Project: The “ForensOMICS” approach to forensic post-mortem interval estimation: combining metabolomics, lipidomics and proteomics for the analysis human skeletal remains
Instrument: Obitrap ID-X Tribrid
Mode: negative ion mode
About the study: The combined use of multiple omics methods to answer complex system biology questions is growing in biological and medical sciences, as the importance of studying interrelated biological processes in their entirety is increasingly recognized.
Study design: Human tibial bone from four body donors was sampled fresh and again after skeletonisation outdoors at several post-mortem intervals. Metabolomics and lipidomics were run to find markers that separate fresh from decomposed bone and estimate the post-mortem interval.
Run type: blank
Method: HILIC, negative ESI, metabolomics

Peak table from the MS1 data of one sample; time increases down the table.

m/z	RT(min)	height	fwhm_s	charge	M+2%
144.924	3.24	9.9e3	37	-	-
417.900	3.25	9.2e3	5	-	-
270.207	3.26	1.2e4	8	-	-
328.959	3.26	8.0e3	32	-	-
405.083	3.27	1.1e4	20	-	-
118.993	3.29	3.5e4	5	-	-
121.029	3.31	2.8e4	1	1	-
294.179	3.32	8.3e3	8	-	-
148.919	3.33	8.0e3	42	-	-
118.993	3.33	3.7e4	6	-	-
199.043	3.34	3.0e4	2	-	-
398.887	3.34	1.2e4	18	-	-
124.040	3.35	4.5e4	9	-	-
178.840	3.36	7.3e3	3	-	-
123.902	3.37	5.3e4	11	-	-
171.103	3.40	1.2e4	54	-	-
165.069	3.40	7.8e3	13	-	-
124.040	3.41	5.1e4	5	-	-
214.833	3.43	1.2e4	6	-	-
249.964	3.44	1.0e4	41	-	-
112.982	3.44	8.5e3	3	-	-
119.947	3.45	2.6e4	32	-	-
115.921	3.47	1.4e4	64	-	-
173.409	3.48	1.1e4	6	-	-
267.774	3.48	7.3e3	4	-	-
118.993	3.49	3.7e4	11	-	-
147.921	3.49	1.1e4	50	-	-
260.916	3.52	2.7e4	226	-	-
123.902	3.53	4.7e4	4	-	-
124.040	3.54	4.5e4	5	-	-
159.066	3.54	1.1e4	7	-	-
287.125	3.54	1.6e4	25	-	-
274.932	3.55	7.8e3	12	-	-
124.040	3.56	4.3e4	1	-	-
390.268	3.56	7.8e3	3	-	-
124.040	3.57	4.6e4	1	-	-
270.778	3.59	7.8e3	7	-	-
124.040	3.60	4.7e4	21	-	-
125.900	3.61	2.8e4	60	-	-
251.020	3.61	3.8e4	225	-	-
118.993	3.61	3.3e4	4	-	-
371.045	3.61	2.0e4	38	1	-
180.840	3.62	1.3e4	32	-	-
177.041	3.63	9.7e3	4	-	-
252.979	3.63	7.7e3	25	-	-
159.103	3.64	9.3e3	36	-	-
481.869	3.64	7.7e3	4	-	-
369.097	3.66	1.2e4	4	-	-
112.990	3.66	1.6e4	4	-	-
112.988	3.67	1.4e4	4	-	-
112.990	3.67	1.0e4	3	-	-
123.902	3.68	5.6e4	19	-	-
199.043	3.68	2.7e4	2	-	-
348.870	3.68	2.0e4	3	-	-
182.921	3.68	1.0e4	6	-	-
246.805	3.68	7.9e3	3	-	-
379.068	3.68	7.3e3	6	-	-
173.082	3.69	1.3e4	4	-	-
148.907	3.69	7.5e3	4	-	-
118.993	3.70	3.4e4	3	-	-
122.025	3.70	2.5e4	79	-	-
180.924	3.70	1.3e4	33	-	-
476.999	3.71	1.3e4	109	-	-
410.907	3.71	9.8e3	21	-	-
178.843	3.72	1.6e4	10	-	-
279.000	3.74	7.3e3	9	-	-
346.027	3.75	8.2e3	10	-	-
459.884	3.75	8.0e3	20	-	-
176.843	3.75	2.4e4	55	-	-
298.247	3.75	7.9e3	16	-	-
411.881	3.77	8.2e3	21	-	-
413.106	3.78	8.4e3	19	-	-
362.109	3.79	2.2e4	18	-	-
388.074	3.80	8.3e3	1	-	-
267.108	3.80	8.0e3	27	-	-
379.884	3.80	7.5e3	6	-	-
113.989	3.80	2.9e4	106	-	-
456.344	3.80	7.3e3	26	-	-
515.328	3.81	7.8e3	18	-	-
426.126	3.81	7.7e3	13	-	-
112.990	3.81	1.6e4	8	-	-
346.122	3.81	1.1e4	9	-	-
268.986	3.82	1.4e4	33	-	-
358.125	3.82	7.6e3	16	-	-
173.409	3.84	1.1e4	6	-	-
118.993	3.85	3.7e4	11	-	-
335.090	3.85	7.2e3	12	-	-
345.119	3.86	5.2e4	18	-	-
446.138	3.86	1.3e4	4	-	-
378.151	3.87	2.1e4	4	1	-
305.172	3.87	8.2e3	4	-	-
310.163	3.88	3.8e4	4	-	-
514.126	3.88	7.4e3	4	-	-
308.933	3.88	9.5e3	31	-	-
289.152	3.91	2.2e4	4	-	-
224.790	3.91	1.3e4	4	-	-
222.791	3.91	1.5e4	4	-	-
220.793	3.91	1.0e4	3	-	-
116.929	3.92	2.0e4	128	-	-
279.233	3.92	9.6e3	4	-	-
